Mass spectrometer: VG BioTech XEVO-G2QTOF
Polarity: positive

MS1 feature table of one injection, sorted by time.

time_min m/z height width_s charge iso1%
6.90 516.308 4.7e2 2 - -
6.90 182.125 3.6e2 0 - -
6.91 322.212 5.2e2 1 - -
6.92 321.200 9.6e2 1 - -
6.92 182.986 4.6e2 7 - -
6.93 351.251 5.7e2 1 - -
6.93 352.258 4.1e2 1 - -
6.94 351.258 9.8e2 1 - -
6.94 139.988 3.8e2 2 - -
6.94 352.248 3.6e2 1 - -
6.95 182.986 3.6e2 3 - -
6.96 365.232 4.8e2 2 1 27
6.96 128.951 4.3e2 3 - -
6.96 110.020 7.0e2 4 - -
6.98 186.960 6.9e2 1 - -
6.98 130.967 3.8e2 2 - -
6.98 291.194 4.2e2 1 - -
6.98 169.978 7.2e2 6 - -
6.98 474.271 4.1e2 1 1 31
6.99 154.992 4.3e2 2 - -
6.99 184.987 3.6e2 3 - -
6.99 474.259 4.9e2 1 - -
7.00 474.269 3.9e2 1 - -
7.01 228.197 5.3e2 1 - -
7.01 169.981 3.9e2 2 - -
7.02 186.956 6.5e2 4 - -
7.02 182.987 3.8e2 2 - -
7.03 112.018 5.1e2 3 - -
7.03 339.217 6.6e2 1 - -
7.04 380.316 7.0e2 1 1 29
7.04 301.286 4.8e2 1 - -
7.04 535.326 4.1e2 1 - -
7.05 182.128 9.0e2 2 - -
7.05 367.252 3.8e2 2 - -
7.05 339.214 3.9e2 1 - -
7.06 325.237 3.8e2 1 - -
7.06 182.125 9.6e2 1 - -
7.06 301.290 6.1e2 1 - -
7.06 128.951 3.9e2 2 - -
7.06 111.045 5.6e2 1 - -
7.06 293.214 3.7e2 1 - -
7.07 380.317 5.5e2 2 - -
7.07 111.043 5.1e2 2 - -
7.07 154.990 5.8e2 3 - -
7.07 135.118 5.5e2 2 - -
7.07 367.245 5.2e2 1 - -
7.07 186.960 5.2e2 1 - -
7.07 273.186 4.1e2 1 - -
7.07 145.102 4.0e2 1 - -
7.08 469.284 4.4e2 1 - -
7.08 169.976 4.3e2 1 - -
7.08 184.984 4.0e2 1 - -
7.08 293.207 5.6e2 2 - -
7.08 184.988 4.6e2 2 - -
7.08 273.183 3.7e2 1 - -
7.08 311.217 3.5e2 1 - -
7.09 367.251 5.0e2 1 - -
7.10 325.237 5.0e2 1 - -
7.10 182.985 3.9e2 3 - -
7.11 139.988 4.4e2 1 - -
7.11 158.154 7.6e2 2 - -
7.12 279.095 3.6e2 1 - -
7.13 130.967 5.0e2 2 - -
7.13 292.203 4.2e2 1 - -
7.14 240.117 4.2e2 3 - -
7.14 275.198 3.5e2 1 - -
7.14 186.956 7.3e2 6 - -
7.16 112.018 5.6e2 1 - -
7.16 139.989 5.6e2 2 - -
7.16 275.199 4.6e2 1 - -
7.18 532.300 8.3e2 2 - -
7.18 110.019 5.6e2 1 - -
7.18 169.978 6.6e2 6 - -
7.18 532.308 6.5e2 2 1 32
7.20 154.989 3.5e2 3 - -
7.20 223.066 8.3e2 3 - -
7.22 182.986 4.4e2 1 - -
7.22 154.992 4.1e2 2 - -
7.22 127.039 3.8e2 1 - -
7.22 521.251 3.8e2 1 - -
7.23 550.317 4.6e2 2 1 42
7.24 291.196 3.8e2 1 - -
7.25 325.232 5.9e2 1 - -
7.25 128.951 3.8e2 2 - -
7.25 469.279 3.9e2 1 - -
7.25 182.986 4.0e2 1 - -
7.25 184.985 3.7e2 2 - -
7.26 291.193 4.3e2 1 - -
7.26 233.190 4.8e2 2 - -
7.27 110.020 5.3e2 2 - -
7.27 291.204 4.2e2 2 - -
7.27 793.386 4.2e2 2 - -
7.27 469.284 3.8e2 2 - -
7.28 349.239 4.4e2 2 - -
7.31 139.989 4.7e2 3 - -
7.32 130.967 4.0e2 3 - -
7.32 186.957 6.8e2 1 - -
7.32 127.039 3.6e2 1 - -
7.34 186.959 6.3e2 1 - -
7.35 169.977 5.2e2 2 - -
